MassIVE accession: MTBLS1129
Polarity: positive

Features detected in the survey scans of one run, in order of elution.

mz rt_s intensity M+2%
300.690 128 1.7e4 -
425.682 128 1.2e4 -
438.841 128 9.2e3 -
430.263 128 9.2e3 -
250.103 128 8.3e3 -
331.196 128 6.7e3 -
414.688 128 5.7e3 -
461.251 129 3.4e4 -
231.132 129 2.9e4 -
424.194 129 2.7e4 -
347.847 129 2.1e4 -
803.409 129 1.7e4 -
402.213 129 1.1e4 -
413.202 129 9.8e3 -
204.134 129 7.6e3 -
578.300 129 7.1e3 -
143.117 129 6.6e3 -
171.113 129 6.5e3 -
393.732 129 5.8e3 -
461.752 129 5.6e3 -
559.317 129 5.4e3 -
406.199 129 2.9e4 -
450.265 129 2.9e4 -
247.128 129 2.6e4 -
347.852 129 2.5e4 -
345.249 129 1.8e4 -
258.182 129 1.7e4 -
521.265 129 1.7e4 -
390.209 129 1.5e4 -
407.211 129 1.2e4 -
450.761 129 1.2e4 -
515.353 129 1.1e4 -
283.788 129 1.0e4 -
201.123 129 9.5e3 -
360.501 129 8.9e3 -
344.686 129 8.2e3 -
307.503 129 7.2e3 -
231.630 129 5.7e3 -
120.080 129 3.3e4 -
223.109 129 2.1e4 -
533.254 129 1.0e4 -
286.106 129 9.0e3 -
404.220 129 6.5e3 -
365.725 130 6.8e3 -
263.158 130 6.7e3 -
267.169 130 1.9e4 -
333.212 130 1.4e4 -
384.200 130 1.3e4 -
506.463 130 8.0e3 -
243.133 130 7.1e3 -
366.218 130 5.8e3 -
329.196 131 7.6e3 -
419.879 131 7.0e3 -
390.538 131 6.2e3 -
489.271 131 6.9e3 -
612.818 131 3.5e4 -
302.412 131 2.5e4 -
421.532 131 2.2e4 -
490.784 131 1.9e4 -
302.663 131 1.7e4 -
306.917 131 1.2e4 -
316.402 131 1.1e4 -
370.230 131 1.0e4 -
316.654 131 8.4e3 -
307.164 131 7.7e3 -
631.791 131 7.4e3 -
302.918 131 7.0e3 -
422.212 131 6.2e3 -
402.881 131 5.5e3 -
343.127 132 6.6e3 -
306.144 132 6.1e3 -
611.277 132 5.6e3 -
142.976 132 2.3e4 -
207.110 132 1.6e4 -
389.236 132 8.9e3 -
309.183 132 8.2e3 -
463.257 132 7.2e3 -
257.975 132 5.6e3 -
516.763 132 9.7e3 -
296.160 132 5.3e3 -
543.279 132 3.6e4 -
544.912 132 1.2e4 -
403.555 133 2.0e4 -
291.119 133 1.4e4 -
433.560 133 1.3e4 -
409.435 133 1.0e4 -
432.701 133 9.9e3 -
429.243 133 7.8e3 -
345.188 133 5.9e3 -
402.188 133 1.1e4 -
203.066 133 9.2e3 -
316.145 133 7.4e3 -
482.758 133 6.4e3 -
132.102 133 6.0e3 -
517.778 133 5.4e3 -
373.198 133 1.6e4 -
593.326 133 8.9e3 -
439.223 133 6.8e3 -
561.285 133 6.1e3 -
604.295 133 5.7e3 -
